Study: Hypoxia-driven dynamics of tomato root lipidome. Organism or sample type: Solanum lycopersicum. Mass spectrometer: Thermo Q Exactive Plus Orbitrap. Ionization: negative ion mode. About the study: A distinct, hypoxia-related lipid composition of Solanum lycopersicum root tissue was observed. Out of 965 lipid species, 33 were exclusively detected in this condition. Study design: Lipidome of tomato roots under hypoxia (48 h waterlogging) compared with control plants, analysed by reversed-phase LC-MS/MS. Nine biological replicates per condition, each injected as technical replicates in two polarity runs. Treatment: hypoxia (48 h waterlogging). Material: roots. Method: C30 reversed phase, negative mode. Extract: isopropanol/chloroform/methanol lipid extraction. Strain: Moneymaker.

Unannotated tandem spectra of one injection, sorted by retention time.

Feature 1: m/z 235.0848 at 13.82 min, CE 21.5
MZ: [145.0156, 146.9584, 90.9321, 106.9270, 102.9321, 128.9842, 103.9185, 176.0243, 173.0111, 178.0413]
relInt: [999, 587, 524, 341, 283, 269, 239, 238, 231, 226]

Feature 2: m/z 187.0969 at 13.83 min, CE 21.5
MZ: [187.0969, 125.0959, 159.8923, 158.8925, 143.8979, 142.8970, 169.0858]
relInt: [999, 489, 108, 86, 56, 53, 28]

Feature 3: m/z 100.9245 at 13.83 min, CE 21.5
MZ: [100.9246, 57.0329, 94.8928]
relInt: [999, 37, 29]

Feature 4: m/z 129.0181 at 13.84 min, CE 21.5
MZ: [84.9837, 85.0282, 129.0183, 101.0230, 102.1385]
relInt: [999, 933, 778, 515, 286]

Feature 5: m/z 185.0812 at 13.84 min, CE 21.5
MZ: [141.0909, 156.8937, 185.0814, 140.8989, 125.0958, 123.0805]
relInt: [999, 774, 698, 494, 183, 162]

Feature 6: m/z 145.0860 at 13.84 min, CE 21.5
MZ: [115.9194, 100.9322, 101.0593, 116.9194, 83.0486, 145.0855, 99.9242, 116.9272, 99.0800]
relInt: [999, 336, 115, 106, 97, 79, 64, 46, 42]

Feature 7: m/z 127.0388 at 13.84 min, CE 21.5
MZ: [83.0487, 97.2697, 97.2638, 69.7183]
relInt: [999, 786, 739, 354]

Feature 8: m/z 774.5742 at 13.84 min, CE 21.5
MZ: [728.5679, 548.5023, 714.4810, 119.0339, 89.0230, 279.2311, 71.0126, 224.7916, 148.8835, 584.6748]
relInt: [999, 187, 161, 112, 97, 71, 70, 68, 62, 61]

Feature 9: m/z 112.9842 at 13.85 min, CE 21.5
MZ: [68.9943, 112.9842]
relInt: [999, 90]

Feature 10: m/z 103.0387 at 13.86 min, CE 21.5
MZ: [57.0331, 70.0717, 103.0386, 59.0486, 96.8847]
relInt: [999, 756, 410, 119, 72]

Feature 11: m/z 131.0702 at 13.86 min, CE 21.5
MZ: [87.0438, 131.0700, 113.9250, 85.0643, 99.9243, 113.0228, 57.0330]
relInt: [999, 855, 645, 412, 221, 141, 113]

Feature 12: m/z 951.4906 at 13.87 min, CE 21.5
MZ: [149.9359, 193.9260, 146.9224, 147.9200, 192.9282, 91.9301, 90.9322, 91.0207, 148.9381]
relInt: [999, 721, 341, 309, 233, 127, 101, 46, 44]

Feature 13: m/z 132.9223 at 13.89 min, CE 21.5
MZ: [115.9194, 132.9223, 100.9323, 116.9195]
relInt: [999, 166, 51, 43]

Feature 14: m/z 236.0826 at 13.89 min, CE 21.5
MZ: [178.0399, 176.0249, 91.9298, 174.0085, 103.9191, 219.0257, 236.0843, 145.9294, 87.9237, 84.0940]
relInt: [999, 732, 326, 289, 216, 179, 164, 118, 117, 102]

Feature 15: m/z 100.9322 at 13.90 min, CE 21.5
MZ: [100.9322, 69.0839]
relInt: [999, 15]

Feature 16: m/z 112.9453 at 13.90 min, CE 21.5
MZ: [68.9943]
relInt: [999]

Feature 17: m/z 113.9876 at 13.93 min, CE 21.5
MZ: [69.9976, 68.9943, 113.9878, 97.9299, 70.0283]
relInt: [999, 987, 201, 130, 45]

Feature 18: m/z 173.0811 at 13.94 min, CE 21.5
MZ: [173.0810, 111.0802, 99.9244, 127.1112, 129.0912, 129.0539, 116.9271]
relInt: [999, 434, 42, 40, 40, 39, 38]

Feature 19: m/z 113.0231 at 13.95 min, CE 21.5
MZ: [68.9943]
relInt: [999]

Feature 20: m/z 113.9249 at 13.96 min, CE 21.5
MZ: [68.9943, 69.9976, 113.9249, 69.8860, 69.8903, 97.9301, 53.0327]
relInt: [999, 810, 681, 311, 223, 88, 47]

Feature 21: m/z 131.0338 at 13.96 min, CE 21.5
MZ: [87.0436, 113.9247, 85.0644, 131.0336, 99.9241, 57.9783]
relInt: [999, 422, 397, 364, 159, 133]

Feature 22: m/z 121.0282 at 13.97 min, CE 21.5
MZ: [121.0282, 69.4333, 69.4377, 97.2655, 94.0283, 96.4399, 56.1511, 55.3102, 71.2110]
relInt: [999, 281, 194, 51, 48, 28, 27, 25, 24]

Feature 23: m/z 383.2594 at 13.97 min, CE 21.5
MZ: [383.2594, 163.1115]
relInt: [999, 25]

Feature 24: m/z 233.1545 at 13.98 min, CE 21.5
MZ: [233.1541, 70.8898, 70.8940, 83.0484, 159.0651, 59.9790]
relInt: [999, 34, 19, 11, 10, 9]

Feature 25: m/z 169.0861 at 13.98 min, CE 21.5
MZ: [125.0959, 169.0860, 125.0594, 97.0646, 71.0487]
relInt: [999, 355, 62, 58, 58]

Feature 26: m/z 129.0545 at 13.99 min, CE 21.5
MZ: [85.0281, 129.0545, 84.9837, 101.0228, 121.0580, 106.9987]
relInt: [999, 390, 380, 254, 217, 195]

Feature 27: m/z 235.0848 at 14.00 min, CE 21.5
MZ: [145.0158, 146.9588, 90.9322, 173.0107, 162.1930]
relInt: [999, 486, 330, 294, 223]

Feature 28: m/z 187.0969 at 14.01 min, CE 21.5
MZ: [187.0969, 125.0959, 159.8928, 158.8921, 143.8977, 142.8972, 169.0863, 59.0122, 126.0989, 86.9938]
relInt: [999, 496, 76, 54, 48, 46, 34, 24, 22, 21]

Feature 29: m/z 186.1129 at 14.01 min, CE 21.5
MZ: [186.1127, 125.0960, 158.8922, 142.8968, 72.1059]
relInt: [999, 641, 93, 66, 26]

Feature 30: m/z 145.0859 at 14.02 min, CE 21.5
MZ: [115.9194, 100.9323, 101.0594, 83.0487, 116.9195, 145.0860, 99.0801, 99.9243, 116.9276, 101.9323]
relInt: [999, 382, 128, 112, 107, 81, 63, 51, 48, 44]

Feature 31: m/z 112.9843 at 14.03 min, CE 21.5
MZ: [68.9943, 112.9843]
relInt: [999, 101]

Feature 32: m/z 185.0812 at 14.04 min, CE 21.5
MZ: [141.0910, 185.0814, 156.8939, 140.8987, 125.0961, 123.0803, 129.9449, 136.1528, 55.8938, 71.9606]
relInt: [999, 855, 586, 477, 217, 120, 91, 83, 78, 75]

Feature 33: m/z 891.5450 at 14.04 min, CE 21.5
MZ: [112.9843, 68.9943]
relInt: [999, 165]

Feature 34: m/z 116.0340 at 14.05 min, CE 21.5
MZ: [99.9243, 69.0257, 73.0280, 100.9245, 98.0232]
relInt: [999, 556, 84, 53, 49]

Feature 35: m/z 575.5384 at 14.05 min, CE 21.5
MZ: [529.5332, 529.6132]
relInt: [999, 44]

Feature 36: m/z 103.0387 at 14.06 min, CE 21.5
MZ: [57.0331, 70.0737, 103.0388, 70.0696, 59.0487]
relInt: [999, 588, 378, 270, 154]

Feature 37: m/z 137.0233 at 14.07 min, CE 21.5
MZ: [93.0331, 137.0232, 70.0604]
relInt: [999, 892, 159]

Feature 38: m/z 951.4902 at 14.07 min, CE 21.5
MZ: [149.9360, 193.9262, 146.9221, 147.9200, 192.9285, 91.9300, 90.9320, 148.9383, 91.0209, 560.6026]
relInt: [999, 897, 437, 323, 285, 165, 94, 84, 77, 55]

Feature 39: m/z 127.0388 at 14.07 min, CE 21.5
MZ: [83.0489, 127.0387, 112.9198, 71.0296, 56.0221, 118.0453]
relInt: [999, 356, 341, 306, 277, 268]

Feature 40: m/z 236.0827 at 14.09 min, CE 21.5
MZ: [178.0402, 176.0247, 91.9299, 236.0838, 103.9188, 174.0092, 145.9293, 146.0134, 203.9833, 51.0105]
relInt: [999, 841, 289, 280, 220, 186, 116, 113, 103, 96]

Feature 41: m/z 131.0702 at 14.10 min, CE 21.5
MZ: [113.9247, 87.0435, 131.0699, 85.0643, 99.9241, 121.0027, 59.9688]
relInt: [999, 833, 748, 473, 211, 143, 138]

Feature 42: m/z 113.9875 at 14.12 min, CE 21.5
MZ: [68.9943, 69.9976, 113.9879, 97.9298]
relInt: [999, 724, 149, 85]

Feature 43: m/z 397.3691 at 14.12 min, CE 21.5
MZ: [397.3688, 219.1158, 223.9050]
relInt: [999, 29, 17]

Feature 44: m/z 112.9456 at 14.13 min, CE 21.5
MZ: [68.9943]
relInt: [999]

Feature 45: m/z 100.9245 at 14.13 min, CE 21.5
MZ: [100.9246, 69.0880, 69.0923, 54.0219]
relInt: [999, 491, 395, 37]

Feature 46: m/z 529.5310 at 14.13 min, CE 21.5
MZ: [529.5331, 266.2492, 499.5234, 270.2823, 244.2662, 240.2333, 241.2167, 497.5073, 282.2439, 223.2056]
relInt: [999, 134, 66, 43, 40, 37, 35, 33, 22, 18]

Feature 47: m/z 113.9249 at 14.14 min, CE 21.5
MZ: [68.9943, 69.9976, 113.9249, 97.9299]
relInt: [999, 862, 618, 87]

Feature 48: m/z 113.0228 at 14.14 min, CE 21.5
MZ: [68.9943, 68.9615]
relInt: [999, 42]

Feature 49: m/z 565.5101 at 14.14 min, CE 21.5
MZ: [565.5059, 61.9546, 165.0897, 127.8689, 88.0458]
relInt: [999, 553, 473, 399, 379]

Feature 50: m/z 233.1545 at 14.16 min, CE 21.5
MZ: [233.1542, 188.9409, 159.0654]
relInt: [999, 20, 14]

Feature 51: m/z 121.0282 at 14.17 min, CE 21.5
MZ: [121.0282, 70.8921, 94.0285, 70.8892]
relInt: [999, 151, 64, 49]

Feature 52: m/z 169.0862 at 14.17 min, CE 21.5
MZ: [125.0959, 169.0860, 125.0597, 71.0487, 83.0486, 97.0648, 126.0995]
relInt: [999, 442, 70, 69, 62, 44, 41]

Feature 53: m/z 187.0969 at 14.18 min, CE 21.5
MZ: [187.0969, 125.0959, 159.8923, 143.8978, 158.8922, 126.0993, 142.8972, 59.0123, 143.0699, 169.0868]
relInt: [999, 454, 68, 61, 57, 41, 25, 25, 22, 20]

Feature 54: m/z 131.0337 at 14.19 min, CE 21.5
MZ: [87.0437, 113.9247, 131.0342, 85.0643, 99.9243, 64.0644]
relInt: [999, 870, 435, 360, 322, 117]

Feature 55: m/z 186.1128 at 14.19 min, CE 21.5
MZ: [186.1128, 125.0959, 158.8924, 142.8970]
relInt: [999, 612, 80, 36]

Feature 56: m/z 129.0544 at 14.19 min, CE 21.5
MZ: [85.0280, 99.9243, 129.0547, 59.0345]
relInt: [999, 532, 441, 208]

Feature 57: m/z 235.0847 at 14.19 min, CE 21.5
MZ: [145.0154, 146.9585, 90.9320, 128.9838, 178.0405, 116.9671, 106.9277, 57.8910]
relInt: [999, 818, 535, 313, 274, 217, 192, 172]

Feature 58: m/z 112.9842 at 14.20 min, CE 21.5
MZ: [68.9943, 112.9842]
relInt: [999, 91]

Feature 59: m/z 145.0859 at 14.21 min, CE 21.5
MZ: [115.9194, 100.9322, 101.0592, 145.0860, 83.0485, 116.9195, 99.9243, 99.0800, 101.9322]
relInt: [999, 343, 119, 114, 106, 95, 70, 65, 42]

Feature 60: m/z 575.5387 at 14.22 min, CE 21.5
MZ: [529.5329]
relInt: [999]

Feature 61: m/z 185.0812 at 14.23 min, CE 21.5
MZ: [141.0909, 185.0807, 156.8942, 140.8986, 125.0956, 123.0806, 71.9779]
relInt: [999, 722, 426, 200, 190, 90, 68]

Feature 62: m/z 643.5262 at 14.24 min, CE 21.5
MZ: [112.9842, 68.9942]
relInt: [999, 123]

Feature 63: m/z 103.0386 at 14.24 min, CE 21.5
MZ: [57.0331, 70.0733, 103.0386, 59.0486, 100.9245]
relInt: [999, 728, 275, 112, 93]

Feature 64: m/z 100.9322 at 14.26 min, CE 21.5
MZ: [100.9322, 59.0195, 65.8911]
relInt: [999, 12, 11]

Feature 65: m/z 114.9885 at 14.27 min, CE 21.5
MZ: [99.9244, 68.9943, 97.9299, 71.0490, 114.9886]
relInt: [999, 529, 115, 55, 52]

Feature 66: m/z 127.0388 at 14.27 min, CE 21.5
MZ: [70.8931, 83.0487, 70.8974, 127.0386, 72.8900]
relInt: [999, 636, 523, 489, 233]

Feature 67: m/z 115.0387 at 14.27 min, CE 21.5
MZ: [99.9243, 68.9942, 97.9300, 115.0383]
relInt: [999, 455, 108, 50]

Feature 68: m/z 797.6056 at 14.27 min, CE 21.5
MZ: [737.5826, 288.2926, 241.2169, 69.9352, 81.9560, 466.2948]
relInt: [999, 835, 261, 196, 54, 51]

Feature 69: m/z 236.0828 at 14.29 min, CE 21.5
MZ: [178.0401, 176.0242, 236.0827, 174.0080, 91.9298, 103.9185, 97.0244]
relInt: [999, 762, 313, 303, 237, 138, 94]

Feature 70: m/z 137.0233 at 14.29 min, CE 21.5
MZ: [93.0331, 137.0235, 75.9031]
relInt: [999, 946, 147]

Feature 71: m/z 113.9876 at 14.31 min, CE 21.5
MZ: [68.9943, 69.9976, 113.9876, 97.9299]
relInt: [999, 910, 200, 142]

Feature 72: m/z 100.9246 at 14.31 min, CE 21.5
MZ: [100.9246, 57.0330]
relInt: [999, 18]

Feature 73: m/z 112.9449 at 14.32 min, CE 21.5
MZ: [68.9943]
relInt: [999]

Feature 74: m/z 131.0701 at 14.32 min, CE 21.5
MZ: [113.9248, 87.0436, 131.0702, 99.9243, 85.0645, 113.0236]
relInt: [999, 708, 668, 489, 446, 127]

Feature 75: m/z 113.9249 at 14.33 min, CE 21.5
MZ: [68.9943, 113.9249, 69.9976, 97.9298]
relInt: [999, 890, 867, 110]

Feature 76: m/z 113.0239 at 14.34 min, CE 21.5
MZ: [68.9943]
relInt: [999]

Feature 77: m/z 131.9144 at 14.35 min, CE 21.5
MZ: [115.9194, 100.9322, 99.9244]
relInt: [999, 61, 50]

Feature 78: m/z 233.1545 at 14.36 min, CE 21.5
MZ: [233.1542, 188.9424, 83.0487, 97.0644, 225.2471, 89.0491, 55.9180]
relInt: [999, 17, 13, 12, 9, 8, 7]

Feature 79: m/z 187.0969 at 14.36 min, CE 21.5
MZ: [187.0970, 125.0960, 159.8929, 143.8982, 158.8925, 142.8968, 126.0990, 59.0122, 99.9247, 169.0860]
relInt: [999, 453, 134, 97, 74, 44, 25, 25, 20, 20]

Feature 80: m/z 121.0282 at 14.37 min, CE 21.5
MZ: [121.0282, 70.8898, 94.0285]
relInt: [999, 92, 60]

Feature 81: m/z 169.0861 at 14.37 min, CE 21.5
MZ: [125.0959, 169.0862, 71.0488, 125.0594, 97.0647]
relInt: [999, 396, 78, 70, 49]

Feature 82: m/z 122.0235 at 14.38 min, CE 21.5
MZ: [69.0028, 122.0235, 94.0285]
relInt: [999, 599, 158]

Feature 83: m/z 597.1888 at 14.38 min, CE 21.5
MZ: [158.9744, 115.9196, 100.9321, 71.0209, 112.9842, 394.8394, 494.8484, 317.9669, 211.1720]
relInt: [999, 525, 203, 192, 182, 58, 56, 52, 45]

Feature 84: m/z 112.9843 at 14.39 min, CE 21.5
MZ: [68.9943, 112.9843]
relInt: [999, 96]

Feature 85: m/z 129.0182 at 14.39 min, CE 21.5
MZ: [85.0279, 129.0180, 99.9245, 101.0227, 91.1233, 59.9245]
relInt: [999, 841, 400, 300, 283, 272]

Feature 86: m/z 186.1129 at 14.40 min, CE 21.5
MZ: [186.1127, 125.0959, 158.8919, 142.8971, 156.8440, 140.8275]
relInt: [999, 665, 78, 77, 28, 27]

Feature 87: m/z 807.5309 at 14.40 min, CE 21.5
MZ: [807.5299, 70.4504, 89.7280, 177.4380, 174.7361, 74.4187, 315.9833, 260.4858, 75.1282]
relInt: [999, 122, 49, 22, 18, 17, 16, 16, 15]

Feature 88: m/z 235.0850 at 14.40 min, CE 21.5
MZ: [145.0155, 146.9586, 90.9320, 102.9323, 173.0118, 103.9187, 106.9272, 128.9834, 160.8905, 121.9162]
relInt: [999, 643, 439, 281, 243, 218, 183, 153, 152, 151]

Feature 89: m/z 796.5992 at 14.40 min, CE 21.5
MZ: [736.5762, 287.2865, 241.2173, 288.2931, 737.5843]
relInt: [999, 755, 240, 135, 128]

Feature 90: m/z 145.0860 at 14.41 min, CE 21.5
MZ: [115.9194, 100.9322, 116.9196, 101.0593, 83.0487, 99.9242, 101.9324, 145.0857]
relInt: [999, 421, 120, 69, 68, 60, 52, 46]

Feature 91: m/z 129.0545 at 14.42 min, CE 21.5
MZ: [69.0256, 85.0281, 129.0547, 101.0229]
relInt: [999, 157, 111, 53]

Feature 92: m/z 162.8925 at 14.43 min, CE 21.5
MZ: [162.8926, 118.9912, 119.0487, 88.0942]
relInt: [999, 148, 141, 33]

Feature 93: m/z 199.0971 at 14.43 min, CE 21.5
MZ: [199.0968, 69.8899, 155.1067, 69.8856, 96.9249, 156.8939, 137.0959, 110.9418, 127.1113, 155.0270]
relInt: [999, 893, 504, 455, 431, 277, 198, 158, 155, 133]

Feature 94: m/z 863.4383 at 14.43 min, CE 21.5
MZ: [555.2018, 771.4256, 511.2096, 579.2025, 527.2058, 509.1964, 535.2132, 270.9645, 452.1719, 448.2051]
relInt: [999, 704, 421, 385, 154, 115, 112, 76, 62, 60]

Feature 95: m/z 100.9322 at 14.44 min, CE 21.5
MZ: [100.9322, 86.9528]
relInt: [999, 8]

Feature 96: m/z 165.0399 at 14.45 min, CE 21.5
MZ: [149.0084, 165.0398, 121.0282, 70.8770, 121.0643, 85.8650, 80.0567]
relInt: [999, 659, 413, 282, 171, 98, 84]

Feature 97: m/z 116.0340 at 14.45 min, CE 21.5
MZ: [99.9244, 100.9245, 73.0280]
relInt: [999, 59, 52]

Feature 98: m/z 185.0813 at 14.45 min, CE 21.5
MZ: [141.0909, 185.0811, 156.8937, 140.8988, 125.0959, 106.1196, 156.1438]
relInt: [999, 671, 644, 553, 301, 81, 74]

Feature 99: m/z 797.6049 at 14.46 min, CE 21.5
MZ: [737.5836, 288.2928, 241.2172, 466.2936, 81.9561]
relInt: [999, 729, 221, 61, 56]

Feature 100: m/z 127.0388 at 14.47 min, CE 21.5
MZ: [83.0487, 127.0387, 92.0928]
relInt: [999, 399, 366]
